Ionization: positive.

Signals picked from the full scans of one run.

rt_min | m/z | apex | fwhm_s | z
0.70 | 584.889 | 2.5e1 | 3 | -
0.70 | 597.844 | 1.4e1 | 3 | -
0.70 | 536.893 | 1.4e1 | 4 | -
0.71 | 100.026 | 4.9e1 | 5 | -
0.71 | 123.043 | 3.9e1 | 5 | -
0.71 | 241.997 | 2.9e1 | 3 | -
0.71 | 755.840 | 2.9e1 | 3 | -
0.71 | 756.843 | 2.8e1 | 3 | -
0.71 | 759.819 | 1.2e1 | 4 | -
0.71 | 170.068 | 1.2e1 | 3 | -
0.72 | 300.902 | 4.9e1 | 4 | -
0.72 | 701.789 | 4.9e1 | 3 | -
0.72 | 528.881 | 4.2e1 | 4 | -
0.72 | 452.902 | 3.8e1 | 3 | -
0.72 | 703.791 | 3.2e1 | 2 | -
0.72 | 446.822 | 2.9e1 | 5 | -
0.72 | 243.020 | 2.0e1 | 4 | -
0.72 | 156.016 | 1.6e1 | 4 | -
0.72 | 151.953 | 1.5e1 | 4 | -
0.73 | 441.870 | 5.0e1 | 4 | -
0.73 | 133.001 | 3.7e1 | 5 | -
0.73 | 302.899 | 1.7e1 | 3 | -
0.73 | 226.905 | 1.3e1 | 4 | -
0.74 | 113.969 | 3.4e1 | 3 | -
0.78 | 956.540 | 5.8e1 | 3 | -
0.78 | 1165.444 | 5.4e1 | 2 | -
0.78 | 1157.462 | 5.3e1 | 2 | -
0.78 | 1544.269 | 4.6e1 | 3 | -
0.78 | 1073.498 | 4.4e1 | 4 | -
0.79 | 999.518 | 5.5e1 | 2 | -
0.79 | 1546.256 | 5.4e1 | 2 | -
0.79 | 1007.500 | 5.4e1 | 2 | -
0.79 | 1626.225 | 4.1e1 | 2 | -
0.80 | 967.511 | 4.6e1 | 3 | -
0.85 | 120.068 | 4.5e1 | 3 | -
0.85 | 131.054 | 3.0e1 | 3 | -
0.86 | 247.057 | 4.4e1 | 2 | -
0.87 | 118.087 | 4.9e1 | 3 | -
0.87 | 177.062 | 4.4e1 | 4 | -
0.87 | 285.014 | 3.1e1 | 5 | -
0.88 | 203.058 | 3.4e1 | 4 | -
0.89 | 591.037 | 3.5e1 | 3 | -
0.89 | 202.950 | 1.5e1 | 3 | -
0.92 | 265.015 | 5.8e1 | 5 | -
0.93 | 111.045 | 4.9e1 | 2 | -
0.93 | 157.014 | 2.8e1 | 9 | -
0.94 | 193.070 | 5.6e1 | 3 | -
0.94 | 264.024 | 4.2e1 | 6 | -
0.94 | 106.049 | 2.2e1 | 3 | -
0.95 | 271.080 | 5.2e1 | 2 | -
0.95 | 1049.306 | 5.0e1 | 2 | -
0.95 | 115.041 | 3.9e1 | 4 | -
0.95 | 1210.372 | 3.5e1 | 2 | -
0.95 | 708.223 | 2.8e1 | 5 | -
0.95 | 370.077 | 2.2e1 | 6 | -
0.95 | 1567.454 | 2.2e1 | 2 | -
0.95 | 475.180 | 1.8e1 | 4 | -
0.96 | 1080.272 | 5.4e1 | 2 | -
0.96 | 542.129 | 4.4e1 | 4 | -
0.96 | 134.046 | 5.1e1 | 5 | -
0.96 | 146.092 | 3.8e1 | 2 | -
0.96 | 448.173 | 3.7e1 | 5 | -
0.96 | 526.159 | 3.5e1 | 3 | -
0.97 | 805.180 | 4.8e1 | 6 | -
0.97 | 1201.245 | 4.2e1 | 3 | -
0.97 | 1139.241 | 3.5e1 | 3 | -
0.97 | 382.324 | 3.5e1 | 3 | -
0.97 | 378.030 | 1.7e1 | 3 | -
0.97 | 477.152 | 1.4e1 | 3 | -
0.98 | 776.117 | 4.2e1 | 4 | -
0.98 | 553.062 | 2.5e1 | 5 | -
0.98 | 775.127 | 1.9e1 | 7 | -
0.99 | 839.143 | 3.0e1 | 4 | -
0.99 | 861.117 | 2.6e1 | 4 | -
1.00 | 495.016 | 5.3e1 | 5 | -
1.00 | 531.065 | 3.6e1 | 7 | -
1.00 | 874.083 | 3.1e1 | 6 | -
1.00 | 324.007 | 2.1e1 | 3 | -
1.01 | 463.058 | 3.0e1 | 2 | -
1.01 | 519.003 | 2.0e1 | 5 | -
1.01 | 275.990 | 4.5e1 | 5 | -
1.01 | 494.012 | 2.2e1 | 4 | -
1.02 | 486.033 | 2.2e1 | 7 | -
1.02 | 105.109 | 1.3e1 | 4 | -
1.06 | 134.045 | 1.5e1 | 9 | -
1.06 | 123.057 | 1.4e1 | 2 | -
1.08 | 261.053 | 2.7e1 | 5 | -
1.08 | 189.039 | 1.9e1 | 5 | -
1.09 | 396.038 | 4.1e1 | 5 | 1
1.09 | 451.042 | 1.6e1 | 10 | -
1.10 | 291.026 | 1.1e1 | 4 | -
1.11 | 394.987 | 1.2e1 | 6 | -
1.12 | 157.012 | 3.4e1 | 8 | -
1.12 | 348.067 | 2.9e1 | 8 | -
1.12 | 393.982 | 2.5e1 | 6 | -
1.12 | 321.967 | 2.4e1 | 6 | -
1.12 | 159.945 | 1.1e1 | 9 | -
1.13 | 333.959 | 2.1e1 | 3 | -
1.13 | 286.928 | 1.5e1 | 6 | -
1.13 | 231.973 | 1.4e1 | 4 | -
1.14 | 158.963 | 1.8e1 | 5 | -
1.15 | 305.137 | 1.2e1 | 5 | -
1.16 | 143.959 | 1.3e1 | 7 | -
1.16 | 219.101 | 1.1e1 | 6 | -
1.17 | 325.043 | 3.0e1 | 3 | -
1.18 | 147.076 | 3.0e1 | 4 | -
1.18 | 148.060 | 3.1e1 | 13 | -
1.19 | 275.996 | 3.1e1 | 4 | -
1.20 | 128.953 | 2.5e1 | 18 | -
1.21 | 259.967 | 1.2e1 | 4 | -
1.22 | 115.040 | 2.4e1 | 11 | -
1.22 | 495.006 | 1.5e1 | 5 | -
1.23 | 189.041 | 2.0e1 | 4 | -
1.23 | 147.072 | 1.3e1 | 4 | -
1.24 | 514.125 | 1.6e1 | 3 | -
1.26 | 382.088 | 3.3e1 | 5 | -
1.26 | 277.105 | 3.2e1 | 3 | -
1.26 | 130.971 | 2.2e1 | 6 | -
1.27 | 130.967 | 2.1e1 | 7 | -
1.28 | 152.056 | 3.8e1 | 3 | -
1.29 | 152.060 | 3.1e1 | 5 | -
1.30 | 356.148 | 1.6e1 | 3 | -
1.30 | 145.965 | 1.4e1 | 6 | -
1.31 | 261.057 | 5.4e1 | 5 | -
1.31 | 308.093 | 5.3e1 | 3 | -
1.31 | 386.032 | 2.2e1 | 3 | -
1.31 | 203.054 | 1.4e1 | 4 | -
1.32 | 148.065 | 1.8e1 | 5 | -
1.33 | 124.037 | 1.9e1 | 5 | -
1.34 | 161.093 | 5.5e1 | 4 | -
1.34 | 158.964 | 2.9e1 | 12 | -
1.34 | 124.042 | 2.8e1 | 2 | -
1.34 | 275.990 | 2.0e1 | 6 | -
1.35 | 115.038 | 2.1e1 | 3 | -
1.36 | 130.969 | 2.2e1 | 3 | -
1.38 | 461.981 | 1.2e1 | 5 | -
1.39 | 257.948 | 1.5e1 | 4 | -
1.40 | 143.036 | 2.4e1 | 4 | -
1.40 | 322.084 | 1.3e1 | 7 | -
1.41 | 158.965 | 3.1e1 | 7 | -
1.42 | 141.962 | 5.5e1 | 15 | -
1.43 | 152.061 | 1.3e1 | 7 | -
1.45 | 104.054 | 3.0e1 | 5 | -
1.45 | 130.971 | 2.0e1 | 7 | -
1.45 | 104.109 | 2.0e1 | 8 | -
1.45 | 115.043 | 1.6e1 | 4 | -
1.45 | 268.967 | 1.3e1 | 5 | -
1.45 | 261.058 | 4.4e1 | 9 | -
1.45 | 465.982 | 1.4e1 | 5 | -
1.45 | 283.955 | 1.1e1 | 5 | -
1.46 | 308.093 | 2.2e1 | 3 | -
1.47 | 463.990 | 4.2e1 | 2 | -
1.47 | 257.949 | 1.8e1 | 4 | -
1.47 | 213.961 | 1.4e1 | 4 | -
1.48 | 222.063 | 5.1e1 | 3 | -
1.48 | 464.996 | 3.6e1 | 3 | -
1.48 | 123.011 | 2.6e1 | 2 | -
1.48 | 673.180 | 2.5e1 | 4 | -
1.48 | 349.073 | 1.4e1 | 6 | -
1.49 | 406.143 | 4.9e1 | 3 | -
1.49 | 148.062 | 2.2e1 | 3 | -
1.50 | 435.972 | 1.8e1 | 3 | -
1.50 | 453.968 | 1.3e1 | 5 | -
1.51 | 157.016 | 4.5e1 | 4 | -
1.51 | 348.069 | 4.4e1 | 7 | -
1.51 | 230.992 | 4.3e1 | 3 | -
1.51 | 201.958 | 3.7e1 | 2 | -
1.51 | 347.969 | 1.5e1 | 5 | -
1.51 | 261.959 | 1.1e1 | 5 | -
1.51 | 453.000 | 2.1e1 | 2 | -
1.52 | 287.976 | 3.0e1 | 3 | -
1.53 | 346.129 | 2.9e1 | 5 | -
1.54 | 113.965 | 4.4e1 | 9 | -
1.55 | 158.966 | 4.9e1 | 3 | -
1.56 | 130.970 | 3.2e1 | 8 | -
1.56 | 166.072 | 1.9e1 | 3 | -
1.57 | 202.952 | 1.4e1 | 9 | -
1.59 | 365.095 | 1.2e1 | 4 | -
1.60 | 158.963 | 5.0e1 | 3 | -
1.60 | 130.049 | 4.2e1 | 9 | -
1.60 | 381.085 | 1.8e1 | 8 | -
1.61 | 170.085 | 2.4e1 | 8 | -
1.61 | 275.991 | 1.3e1 | 4 | -
1.62 | 170.080 | 2.7e1 | 4 | -
1.62 | 130.966 | 3.1e1 | 10 | -
1.62 | 152.070 | 1.2e1 | 2 | -
1.63 | 228.970 | 3.0e1 | 4 | -
1.66 | 104.106 | 1.6e1 | 8 | -
1.68 | 124.050 | 2.2e1 | 5 | -
1.73 | 182.084 | 2.3e1 | 9 | -
1.73 | 121.065 | 2.0e1 | 6 | -
1.73 | 124.047 | 2.7e1 | 3 | -
1.73 | 145.930 | 1.7e1 | 4 | -
1.74 | 322.584 | 2.7e1 | 5 | -
1.75 | 143.964 | 1.3e1 | 4 | -
1.78 | 166.063 | 2.3e1 | 3 | -
1.78 | 147.050 | 1.4e1 | 4 | -
1.78 | 111.028 | 1.1e1 | 6 | -
1.78 | 538.126 | 1.1e1 | 5 | -
1.79 | 141.961 | 5.5e1 | 20 | -
1.79 | 135.946 | 1.1e1 | 7 | -
1.80 | 117.937 | 1.6e1 | 11 | -
1.80 | 145.933 | 1.3e1 | 3 | -
1.81 | 313.569 | 1.5e1 | 3 | -
1.82 | 323.089 | 3.4e1 | 4 | -
1.82 | 385.085 | 2.2e1 | 6 | -
1.82 | 308.090 | 1.6e1 | 3 | -
1.83 | 322.592 | 4.3e1 | 5 | -
1.83 | 186.958 | 1.6e1 | 5 | -
1.84 | 102.127 | 1.2e1 | 4 | -
1.84 | 290.567 | 1.1e1 | 3 | -
1.84 | 333.141 | 4.2e1 | 3 | -
1.84 | 113.967 | 3.2e1 | 6 | -
1.84 | 130.967 | 2.8e1 | 5 | -
1.85 | 267.062 | 1.3e1 | 4 | -
1.86 | 169.012 | 1.3e1 | 4 | -
1.86 | 145.927 | 1.3e1 | 3 | -
1.87 | 158.963 | 5.6e1 | 26 | -
1.87 | 229.156 | 4.9e1 | 7 | -
1.88 | 112.960 | 1.1e1 | 3 | -
1.89 | 298.568 | 5.4e1 | 4 | 2
1.89 | 308.579 | 3.1e1 | 3 | -
1.89 | 538.121 | 5.4e1 | 6 | -
1.89 | 243.047 | 3.1e1 | 3 | -
1.90 | 152.059 | 5.6e1 | 4 | -
1.91 | 259.045 | 5.5e1 | 6 | -
1.91 | 189.957 | 4.1e1 | 3 | -
1.92 | 213.978 | 2.1e1 | 3 | -
1.92 | 111.020 | 1.3e1 | 4 | -
1.93 | 241.155 | 3.3e1 | 9 | -
1.93 | 159.034 | 1.3e1 | 6 | -
1.94 | 169.016 | 4.6e1 | 4 | -
1.94 | 210.039 | 2.0e1 | 3 | -
1.95 | 205.034 | 2.2e1 | 4 | -
1.98 | 111.027 | 1.1e1 | 4 | -
1.99 | 143.957 | 1.1e1 | 6 | -
2.00 | 219.135 | 2.7e1 | 3 | -
2.01 | 241.159 | 2.9e1 | 6 | -
2.02 | 649.223 | 2.2e1 | 3 | -
2.03 | 116.076 | 2.3e1 | 6 | -
2.03 | 702.124 | 2.0e1 | 3 | -
2.05 | 116.070 | 2.2e1 | 4 | -
2.05 | 288.204 | 1.6e1 | 4 | -
2.05 | 258.148 | 1.7e1 | 5 | -
2.08 | 186.077 | 2.1e1 | 4 | -
2.11 | 143.118 | 1.2e1 | 3 | -
2.11 | 241.151 | 1.9e1 | 4 | -
2.14 | 153.023 | 1.1e1 | 4 | -
2.16 | 251.109 | 1.1e1 | 2 | -
2.17 | 230.161 | 2.0e1 | 2 | -
2.18 | 478.100 | 2.1e1 | 4 | -
2.18 | 353.082 | 1.4e1 | 3 | -
2.19 | 111.022 | 1.8e1 | 8 | -
2.20 | 130.968 | 5.3e1 | 25 | -
2.22 | 241.157 | 1.5e1 | 3 | -
2.22 | 117.934 | 1.4e1 | 3 | -
2.22 | 141.961 | 5.1e1 | 25 | -
2.27 | 306.036 | 1.3e1 | 3 | -
2.33 | 538.125 | 3.6e1 | 4 | 1
2.33 | 206.048 | 1.5e1 | 4 | -
2.33 | 128.953 | 4.1e1 | 14 | -
2.34 | 388.216 | 1.7e1 | 5 | -
2.38 | 325.088 | 2.0e1 | 3 | -
2.38 | 374.103 | 1.3e1 | 3 | -
2.38 | 215.141 | 1.2e1 | 5 | -
2.39 | 186.960 | 2.9e1 | 15 | -
2.40 | 128.955 | 3.6e1 | 6 | -
2.40 | 158.004 | 1.5e1 | 2 | -
2.42 | 112.958 | 1.1e1 | 16 | -
2.46 | 130.969 | 5.1e1 | 12 | -
2.50 | 145.936 | 1.4e1 | 6 | -
2.51 | 186.956 | 2.2e1 | 4 | -
2.51 | 111.024 | 1.6e1 | 3 | -
2.51 | 452.155 | 1.4e1 | 4 | -
2.56 | 149.063 | 2.3e1 | 3 | -
2.56 | 549.154 | 1.2e1 | 2 | -
2.57 | 131.052 | 4.4e1 | 3 | -
2.57 | 103.056 | 2.1e1 | 4 | -
2.59 | 111.020 | 2.2e1 | 9 | -
2.59 | 338.103 | 1.4e1 | 3 | -
2.61 | 128.953 | 5.0e1 | 17 | -
2.61 | 137.060 | 3.1e1 | 5 | -
2.61 | 145.932 | 1.5e1 | 9 | -
2.62 | 311.127 | 1.9e1 | 3 | -
2.63 | 113.965 | 5.1e1 | 54 | -
2.63 | 434.165 | 3.0e1 | 4 | -
2.63 | 368.106 | 2.6e1 | 3 | -
2.66 | 308.098 | 3.2e1 | 4 | -
2.66 | 169.051 | 2.5e1 | 4 | -
2.66 | 404.150 | 3.6e1 | 4 | -
2.66 | 114.972 | 1.8e1 | 6 | -
2.68 | 203.145 | 3.7e1 | 4 | -
2.68 | 217.102 | 2.2e1 | 3 | -
2.68 | 137.026 | 1.5e1 | 4 | -
2.68 | 155.037 | 1.2e1 | 4 | -
2.72 | 202.111 | 2.2e1 | 3 | -
2.73 | 158.012 | 1.5e1 | 5 | -
2.76 | 128.957 | 4.2e1 | 4 | -
2.76 | 186.961 | 2.8e1 | 5 | -
2.76 | 145.930 | 1.6e1 | 3 | -
2.76 | 173.128 | 1.5e1 | 3 | -
2.77 | 130.968 | 5.6e1 | 28 | -
2.80 | 330.997 | 3.4e1 | 2 | -
2.80 | 422.158 | 1.3e1 | 3 | -
2.81 | 404.156 | 5.5e1 | 5 | -
2.82 | 308.090 | 5.5e1 | 5 | -
2.83 | 115.967 | 1.1e1 | 7 | -
2.86 | 111.982 | 1.4e1 | 5 | -
2.87 | 111.022 | 2.3e1 | 20 | -
2.88 | 132.103 | 1.8e1 | 3 | -
2.88 | 158.004 | 1.1e1 | 4 | -
2.91 | 231.172 | 3.8e1 | 2 | -
2.92 | 363.166 | 3.7e1 | 2 | -
2.93 | 145.936 | 1.1e1 | 5 | -
2.94 | 476.176 | 2.1e1 | 3 | -
2.96 | 229.153 | 1.6e1 | 4 | -
2.96 | 168.065 | 1.1e1 | 3 | -
2.97 | 186.959 | 2.7e1 | 12 | -
2.97 | 117.937 | 1.3e1 | 5 | -
2.98 | 139.025 | 1.2e1 | 9 | -
2.99 | 141.963 | 3.6e1 | 3 | -
3.04 | 128.953 | 4.2e1 | 27 | -
3.04 | 111.987 | 1.6e1 | 9 | -
3.05 | 298.095 | 4.5e1 | 4 | -
3.05 | 114.977 | 1.3e1 | 3 | -
3.05 | 169.981 | 1.1e1 | 3 | -
3.07 | 100.510 | 1.1e1 | 5 | -
3.10 | 231.174 | 4.7e1 | 3 | -
3.10 | 111.018 | 1.7e1 | 3 | -
3.10 | 253.124 | 2.8e1 | 3 | -
3.10 | 139.020 | 1.1e1 | 8 | -
3.12 | 235.146 | 5.0e1 | 4 | -
3.13 | 229.154 | 4.7e1 | 3 | 1
3.13 | 141.961 | 3.9e1 | 34 | 1
3.14 | 157.086 | 1.6e1 | 4 | -
3.15 | 757.170 | 3.0e1 | 5 | -
3.15 | 112.959 | 1.3e1 | 3 | -
3.16 | 186.963 | 2.5e1 | 3 | -
3.16 | 158.000 | 1.2e1 | 3 | -
3.22 | 100.509 | 1.1e1 | 4 | -
3.23 | 146.060 | 2.1e1 | 3 | -
3.23 | 209.100 | 1.9e1 | 4 | -
3.23 | 158.006 | 1.3e1 | 9 | -
3.24 | 411.092 | 5.5e1 | 4 | -
3.24 | 427.066 | 1.3e1 | 4 | -
3.25 | 483.048 | 3.9e1 | 2 | -
3.25 | 484.043 | 1.4e1 | 3 | -
3.27 | 112.959 | 1.4e1 | 5 | -
3.27 | 102.096 | 1.1e1 | 5 | -
3.28 | 128.955 | 4.4e1 | 16 | -
3.29 | 562.254 | 4.9e1 | 4 | -
3.30 | 727.207 | 1.8e1 | 3 | -
3.31 | 359.228 | 3.9e1 | 2 | -
3.31 | 158.005 | 1.3e1 | 5 | -
3.32 | 420.143 | 2.2e1 | 3 | -
3.33 | 145.932 | 1.3e1 | 6 | -
3.35 | 111.982 | 1.7e1 | 5 | -
3.35 | 169.052 | 1.3e1 | 2 | -
3.36 | 209.154 | 1.9e1 | 3 | -
3.36 | 625.144 | 1.4e1 | 2 | -
3.37 | 757.223 | 2.5e1 | 4 | -
3.37 | 604.166 | 1.4e1 | 3 | -
3.37 | 112.958 | 1.4e1 | 4 | -
3.37 | 111.020 | 2.6e1 | 18 | -
3.39 | 599.161 | 4.5e1 | 4 | -
3.39 | 115.966 | 1.2e1 | 8 | -
3.40 | 112.019 | 1.4e1 | 6 | -
3.40 | 111.987 | 1.4e1 | 3 | -
3.40 | 563.129 | 1.1e1 | 5 | -
3.42 | 551.919 | 1.6e1 | 4 | -
3.44 | 130.969 | 5.6e1 | 56 | -
3.45 | 114.973 | 1.4e1 | 8 | -
3.46 | 128.953 | 4.6e1 | 33 | -
3.46 | 145.935 | 1.5e1 | 6 | -
3.48 | 147.050 | 1.3e1 | 4 | -
3.50 | 139.024 | 1.5e1 | 5 | -
3.52 | 111.021 | 2.4e1 | 5 | -
3.52 | 374.230 | 1.3e1 | 3 | -
3.55 | 111.986 | 1.3e1 | 5 | -
3.56 | 457.108 | 3.6e1 | 3 | -
3.56 | 112.017 | 1.3e1 | 4 | -
3.57 | 117.093 | 1.9e1 | 3 | -
3.59 | 112.954 | 1.4e1 | 3 | -
3.59 | 436.179 | 2.9e1 | 4 | -
3.60 | 186.961 | 2.2e1 | 3 | -
3.61 | 437.174 | 1.2e1 | 8 | -
3.61 | 115.967 | 1.1e1 | 5 | -
3.62 | 603.129 | 5.6e1 | 3 | -
3.63 | 613.137 | 5.4e1 | 4 | -
3.63 | 100.510 | 1.1e1 | 3 | -
3.64 | 563.145 | 3.1e1 | 4 | -
3.64 | 130.158 | 1.3e1 | 3 | -
3.64 | 114.970 | 1.1e1 | 3 | -
3.66 | 436.171 | 4.4e1 | 7 | -
3.67 | 583.166 | 2.9e1 | 4 | -
3.68 | 727.211 | 2.5e1 | 4 | -
3.69 | 177.054 | 3.4e1 | 4 | -
3.70 | 436.177 | 2.6e1 | 4 | -
3.70 | 293.117 | 2.0e1 | 4 | -
3.70 | 111.987 | 1.6e1 | 3 | -
